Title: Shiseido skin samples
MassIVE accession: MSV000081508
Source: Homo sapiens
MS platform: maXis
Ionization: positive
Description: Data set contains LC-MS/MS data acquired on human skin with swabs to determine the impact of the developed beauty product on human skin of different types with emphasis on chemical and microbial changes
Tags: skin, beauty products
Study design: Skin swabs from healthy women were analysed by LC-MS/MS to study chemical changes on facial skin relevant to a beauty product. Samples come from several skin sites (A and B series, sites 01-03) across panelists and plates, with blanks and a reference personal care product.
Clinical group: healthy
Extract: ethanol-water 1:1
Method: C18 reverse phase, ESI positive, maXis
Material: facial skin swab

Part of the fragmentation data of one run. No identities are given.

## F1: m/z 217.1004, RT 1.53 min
151.0313  9
157.0845  32
158.0892  12
174.9703  5
198.9801  7
207.0517  7
209.0645  5
217.1029  100

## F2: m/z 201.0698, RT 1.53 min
113.9585  10
159.9641  9
182.9850  8
184.9693  16
201.0702  100

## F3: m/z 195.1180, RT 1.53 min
89.0588  20
147.9891  16
151.0973  20
158.9672  20
174.9787  15
176.9773  100

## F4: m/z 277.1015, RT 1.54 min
148.9864  20
158.0851  4
219.0557  43
219.7849  4
224.9258  12
237.0685  51
239.0617  17
252.9587  16
257.9635  17
258.8993  17
259.1311  13
266.9545  15
277.1036  100

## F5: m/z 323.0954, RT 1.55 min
207.0509  4
225.0746  4
231.0526  6
233.0735  14
251.0846  11
253.0877  3
257.0872  4
275.0909  4
277.0951  100
278.1008  11
279.0883  3
295.1033  24
306.0793  4
321.1415  4
323.0996  15

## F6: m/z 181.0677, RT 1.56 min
96.0567  15
113.9615  7
124.0544  9
142.0606  7
149.0578  7
159.9692  4
161.0487  8
170.9839  7
177.9803  6
181.0712  100

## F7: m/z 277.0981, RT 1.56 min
169.9239  21
191.0576  25
195.9069  15
209.0638  12
219.0486  31
225.0648  12
231.0559  12
232.1419  15
234.9379  12
234.9576  12
237.0596  17
252.9548  14
256.0433  10
258.9659  11
259.0489  13
262.1018  3
266.9481  23
277.0993  100

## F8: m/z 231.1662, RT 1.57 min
86.0958  18
117.0732  9
213.1493  10
214.0445  12
231.1690  100

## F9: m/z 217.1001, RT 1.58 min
85.0668  89
100.9937  81
157.0834  65
165.0415  75
182.9076  47
189.0455  100
209.0650  46
209.0857  75
214.9174  64

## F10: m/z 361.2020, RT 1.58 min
119.0777  8
166.0818  9
184.0912  12
196.0305  9
202.1247  12
204.0560  10
212.1005  9
226.1134  8
226.9505  10
228.1180  10
230.1121  100
231.1131  8
236.1053  11
243.1294  10
263.1094  9
289.0271  12
289.1469  17
305.9897  12
308.1735  11
326.8719  12
344.1807  11
356.8535  10

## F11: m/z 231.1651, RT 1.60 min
176.1486  5
224.1378  8
231.1670  100

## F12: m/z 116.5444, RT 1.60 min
96.0331  100
114.0371  69
114.5418  73

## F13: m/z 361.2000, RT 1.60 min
119.0828  18
128.0795  15
140.0818  14
147.1166  12
175.1157  14
183.1132  14
219.9175  12
230.1090  100
243.1282  18
246.0350  13
260.1165  21
283.1257  14
289.1471  21
298.8905  11
303.1191  11
308.8452  12
318.9628  14
320.9046  14
343.1909  27
344.1821  15
345.1398  11
345.8870  12

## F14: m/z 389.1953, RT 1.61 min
132.0982  34
205.0335  22
212.9955  20
223.0668  24
232.0938  26
240.0956  100
241.0961  24
243.1250  27
258.1039  43
258.2026  31
275.0293  27
299.0863  23
306.8946  27
329.8669  20
332.8685  20
345.0120  33
349.2812  31
353.1228  25
368.9742  20
371.1986  49
372.1896  22
389.2007  50

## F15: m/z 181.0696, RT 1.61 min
84.9592  8
123.1149  6
129.1315  6
159.9704  8
162.0091  6
162.0746  1
163.9426  5
175.9859  11
177.9828  5
181.0694  100

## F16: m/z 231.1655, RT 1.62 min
116.0682  100
141.9528  84
203.9376  88

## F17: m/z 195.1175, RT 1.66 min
89.0601  68
133.0851  73
141.9586  42
153.1097  37
158.9662  36
165.0019  49
176.9849  100
179.1372  27
195.1213  66

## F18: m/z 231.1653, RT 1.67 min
112.1090  12
116.0674  11
185.2201  11
196.9189  10
219.9356  10
231.1687  100

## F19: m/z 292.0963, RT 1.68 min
101.0534  6
157.0839  100
158.0841  7
160.0548  6
160.0889  11
191.0537  4
245.1058  7
249.0912  8
254.0752  6
254.9078  5
275.0955  6

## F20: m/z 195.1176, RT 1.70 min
107.0712  24
108.0772  24
133.0808  28
157.9581  20
158.9717  10
176.9781  100
178.9796  11
179.9409  10
183.0137  22
192.9778  17
195.1215  48

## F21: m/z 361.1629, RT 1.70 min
112.0855  66
128.0831  100
129.0843  61
143.1023  37
146.0961  63
157.0871  81
185.1033  75
203.1085  74
212.1044  81
213.0751  72
227.0173  68
229.0683  53
231.0964  39
231.1683  58
254.1125  29
272.1219  46
289.1512  38
293.8705  65
295.1867  56
302.1254  51
304.0120  27
344.1771  60

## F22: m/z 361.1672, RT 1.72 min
128.0795  14
131.0674  10
143.0944  10
147.0986  11
157.0826  10
163.0753  11
209.0917  11
216.0827  17
229.0808  13
229.1467  9
230.1086  9
284.1489  15
285.1228  12
290.1555  10
299.0262  9
315.0110  9
331.2051  12
339.1115  12
340.9771  9
345.1277  13
359.2089  9
361.1682  100

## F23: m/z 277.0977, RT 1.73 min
141.9590  6
170.0537  9
180.9406  8
183.9193  11
192.9048  12
201.1320  9
207.0553  6
212.9096  7
216.9378  9
217.9444  7
219.0329  11
219.0573  11
235.9472  5
236.9443  5
252.9663  10
254.9260  13
256.9194  12
258.1111  12
260.0996  8
265.0539  8
269.9189  11
277.1004  100

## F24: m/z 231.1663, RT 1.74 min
123.0898  5
185.1715  4
188.9688  5
199.9389  6
201.9229  6
203.1268  8
217.1411  8
231.1694  100

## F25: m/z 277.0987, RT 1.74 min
120.0910  7
163.0304  6
164.0330  4
186.0658  8
191.0551  10
191.0864  6
197.8951  9
207.0983  6
209.0616  5
216.0857  6
219.0549  22
230.9360  6
237.0516  7
237.1768  4
246.0369  6
247.0857  9
249.0669  8
251.0808  9
252.9583  5
258.9194  9
260.0371  6
277.1024  100

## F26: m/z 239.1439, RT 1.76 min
89.0589  33
133.0850  33
134.0888  6
136.1169  1
151.0943  8
177.1114  12
195.1211  3
221.1380  1
239.1477  100

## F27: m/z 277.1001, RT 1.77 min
98.0609  6
151.0287  5
153.0195  5
157.0808  4
163.0491  4
171.0324  3
191.0706  5
198.9322  6
216.9655  5
217.0710  6
219.0535  13
235.0241  5
237.0609  5
250.1902  1
255.1328  2
257.9711  6
258.1096  5
261.9468  3
275.1117  4
277.1036  100

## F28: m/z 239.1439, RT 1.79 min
89.0600  25
107.0694  2
133.0853  51
134.0862  2
151.0961  7
177.1110  13
195.1247  2
239.1476  100

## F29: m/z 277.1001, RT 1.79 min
136.0870  5
143.1367  5
144.0672  5
148.9927  8
186.0728  5
194.9111  15
207.0339  4
215.8848  7
237.0792  3
247.1103  2
257.9678  5
261.0382  6
266.9490  6
274.2482  3
277.1036  100

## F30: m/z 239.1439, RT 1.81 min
89.0593  29
89.0810  2
107.0712  2
133.0848  39
151.0948  5
177.1123  11
178.1131  1
195.1196  6
239.1476  100

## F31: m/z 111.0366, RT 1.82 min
91.0288  75
97.0287  100
100.0330  75

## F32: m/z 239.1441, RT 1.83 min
89.0593  23
107.0714  2
133.0852  44
151.0955  2
177.1123  11
195.1235  5
221.1377  2
223.1223  2
239.1477  100

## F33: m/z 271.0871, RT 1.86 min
106.0574  13
136.0779  26
142.0485  18
145.0816  16
154.1286  4
157.0844  26
182.7925  13
183.0742  100
185.7809  13
198.9431  12
201.9838  22
229.0365  23
229.0814  98
230.0834  82
232.0560  19
234.9422  18
238.0697  15
249.0006  13
252.9606  14
253.0792  22
255.0458  22

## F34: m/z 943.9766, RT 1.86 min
435.1500  100
589.2281  75
669.5935  39
678.9405  37
768.7601  22
786.8518  41
790.8453  37
798.0182  38
810.8060  68
929.7072  23
940.9677  55

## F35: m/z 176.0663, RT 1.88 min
112.9946  6
118.9425  3
131.0769  8
132.0453  17
154.0565  19
156.9675  7
157.1497  2
157.9625  5
158.9670  7
159.9691  9
176.0686  100

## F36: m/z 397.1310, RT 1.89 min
104.0696  4
157.1003  5
193.0372  5
201.1219  3
229.1175  6
233.0714  3
263.0823  14
276.8853  7
280.9163  4
295.8427  5
307.1110  9
311.0044  4
326.1688  3
351.1326  100
351.1956  3
352.1368  14
353.1332  11
355.0214  4

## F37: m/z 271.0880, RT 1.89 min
121.0733  9
139.0915  11
140.0900  8
157.0808  9
183.0762  17
185.0869  3
192.0058  7
197.1009  8
198.9292  8
216.9394  16
223.0558  10
225.1230  11
229.0813  100
230.0851  7
234.9528  15
235.9486  8
237.0302  7
237.0551  6
253.0858  11
253.1250  11
271.0855  57

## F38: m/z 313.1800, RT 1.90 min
89.0617  44
101.0592  91
107.0772  27
133.0923  52
134.0968  38
145.0840  100
151.0949  25
169.1395  27
191.0598  39
195.1284  36
196.1264  26
197.0397  30
207.1192  27
239.1214  22
251.1499  55
253.9118  26
269.1566  37
277.1530  25
278.9120  29
294.9194  28
295.0748  27
307.1065  54

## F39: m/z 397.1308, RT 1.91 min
98.9802  3
119.0527  3
155.1157  3
219.0516  11
237.0589  4
263.0798  12
277.1520  3
307.1052  11
307.1695  3
308.1244  4
349.1393  4
351.1331  100
352.1358  12
353.1277  4
359.9579  3

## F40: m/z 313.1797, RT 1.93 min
89.0612  21
101.0572  29
133.0848  23
145.0832  27
149.0675  12
151.0946  10
151.1155  9
177.1109  17
189.1146  9
207.1155  31
208.1301  14
225.1354  10
251.1132  8
254.9784  9
269.1599  8
276.9086  7
277.0297  10
295.1729  9
302.9183  10
305.6721  10
311.2546  8
313.1842  100

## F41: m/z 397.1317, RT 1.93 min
86.0953  5
231.1207  4
237.0659  4
263.0737  13
289.0894  6
307.1049  8
308.1075  4
338.9089  4
351.1303  100
351.1818  4
352.1348  13
353.1320  4
363.0776  3
390.1708  3

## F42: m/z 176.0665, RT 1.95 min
110.0309  6
119.0391  5
126.0450  5
130.9664  4
139.9630  1
154.0544  19
156.0522  5
158.9726  4
159.0677  4
159.9668  5
163.0268  7
164.9811  3
176.0688  100

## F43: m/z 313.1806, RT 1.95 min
101.0580  15
133.0806  8
145.0852  26
151.0927  7
189.1109  19
195.1145  8
207.1221  16
219.0478  9
225.1346  11
226.1338  6
251.1428  8
262.1477  2
269.1473  13
273.0093  7
291.0848  9
295.9156  5
296.1790  6
313.1843  100

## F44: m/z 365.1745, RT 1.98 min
110.0706  6
183.0852  10
223.1777  11
233.0968  10
243.1028  9
247.0177  11
252.9348  10
254.0321  14
270.9468  9
287.0480  12
303.1406  16
304.2809  2
338.8720  7
340.6542  12
347.0737  9
353.1208  8
357.2278  5
365.1774  100

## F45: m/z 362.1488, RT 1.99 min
128.0769  49
130.1320  33
144.0615  48
187.0566  42
201.9848  50
211.1088  50
234.0948  42
251.0334  51
255.0987  59
261.1477  33
273.1221  38
303.1285  44
327.0805  35
330.1565  35
334.1224  33
342.1199  41
343.0895  38
344.1822  35
345.1234  50
346.1419  54
360.2261  46
362.1510  100

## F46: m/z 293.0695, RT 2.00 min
120.0806  9
139.0410  21
157.0817  34
165.0569  10
177.1020  6
186.0756  10
216.0509  5
223.0905  9
249.0837  69
249.1256  9
250.0828  13
250.1257  9
254.1277  2
257.0182  8
263.1019  6
264.0762  7
269.1485  7
274.1157  7
274.9022  5
291.1381  11
291.2483  4
293.0725  100

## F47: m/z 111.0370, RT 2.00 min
97.0287  100
99.0153  71

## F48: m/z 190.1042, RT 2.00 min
143.9935  11
144.1008  100
162.0061  28
171.0289  16
190.1047  51

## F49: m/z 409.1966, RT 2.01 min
101.0597  78
127.0531  74
133.0836  47
163.0822  98
217.9389  30
229.1120  25
258.0187  60
274.8839  100
283.1475  80
290.0853  85
314.8788  82
316.8501  89
329.0679  85
329.1857  67
331.8470  95
342.2632  71
368.8858  81
370.8069  69
378.9704  70
382.6770  27
388.8946  31
395.9128  61

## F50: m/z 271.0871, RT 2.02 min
122.0597  5
136.0706  3
139.0838  24
142.0482  12
177.0962  3
178.0635  5
178.1299  5
182.1013  3
183.0762  36
193.8584  3
216.9473  3
217.0441  4
218.0058  3
228.0311  3
229.0809  100
230.0861  7
230.1654  3
252.9651  5
253.0816  8
253.1142  4
254.0829  4
269.1908  5

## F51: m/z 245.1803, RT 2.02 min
86.0964  100
130.1063  7
132.0262  9
132.1003  13
147.1095  4
156.0131  7
156.0959  6
174.9773  6
184.9306  7
201.1221  5
219.1182  6
226.1018  6
227.1734  6
229.1153  15
245.1841  53

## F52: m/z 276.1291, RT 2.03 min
104.0563  13
130.0636  12
144.0641  39
159.0943  29
176.0652  10
186.0772  18
187.0797  18
188.0700  98
189.0804  15
190.0785  10
205.0939  90
206.1016  15
214.0855  10
227.1013  10
230.1352  13
233.0652  10
252.9585  10
257.0470  21
258.0943  21
258.1266  20
260.1383  11
276.1328  100

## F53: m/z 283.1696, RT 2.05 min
89.0597  80
90.0645  5
133.0849  100
134.0870  4
177.1107  50
178.1105  4
195.1272  8
221.1324  3
239.1480  9
264.0670  3
265.1689  4

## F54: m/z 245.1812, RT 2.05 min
86.0958  100
129.0953  18
132.1032  29
136.0850  16
147.1102  15
161.0642  14
177.9790  20
187.0954  10
199.1792  16
201.1247  17
229.1145  8

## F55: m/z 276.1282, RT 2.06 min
91.0535  20
115.0396  19
122.0650  21
136.0758  83
140.0698  36
144.0651  100
160.0249  18
166.0570  18
175.1220  18
186.0711  54
187.0876  27
188.0679  27
194.8996  29
203.1132  23
205.0916  63
206.1025  19
257.1181  17
259.1234  18
261.1162  19
266.9516  17
266.9876  24
268.1030  17

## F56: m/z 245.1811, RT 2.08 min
86.0955  34
173.1299  10
199.1858  18
241.9775  6
245.1845  100

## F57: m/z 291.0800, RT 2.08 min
86.0952  18
101.0573  14
123.0430  43
133.9484  4
139.0388  100
151.0332  14
157.0840  54
163.0394  17
165.0500  7
199.0829  12
207.0649  15
227.1770  8
228.0619  11
244.0922  12
245.0333  4
246.9370  3
250.0597  11
264.0701  8
272.9615  10
275.2513  8
289.1217  11

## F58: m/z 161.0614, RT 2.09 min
98.9849  1
100.9890  1
104.0271  1
112.0877  1
113.9591  1
116.9850  1
117.0383  1
118.0374  1
125.9818  1
126.0443  3
134.0400  1
135.0441  1
137.0103  1
139.0507  11
141.9550  1
143.0689  1
143.9939  2
145.0132  1
148.0561  6
149.9851  1
161.0636  100

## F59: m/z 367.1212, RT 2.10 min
189.0407  7
207.0525  9
233.0663  11
251.0796  11
277.0941  15
321.1200  100
322.1259  9

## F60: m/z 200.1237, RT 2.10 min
95.0839  25
112.1151  10
139.0190  6
154.1212  100
155.1228  16
163.1096  6
176.9851  15
200.1272  85
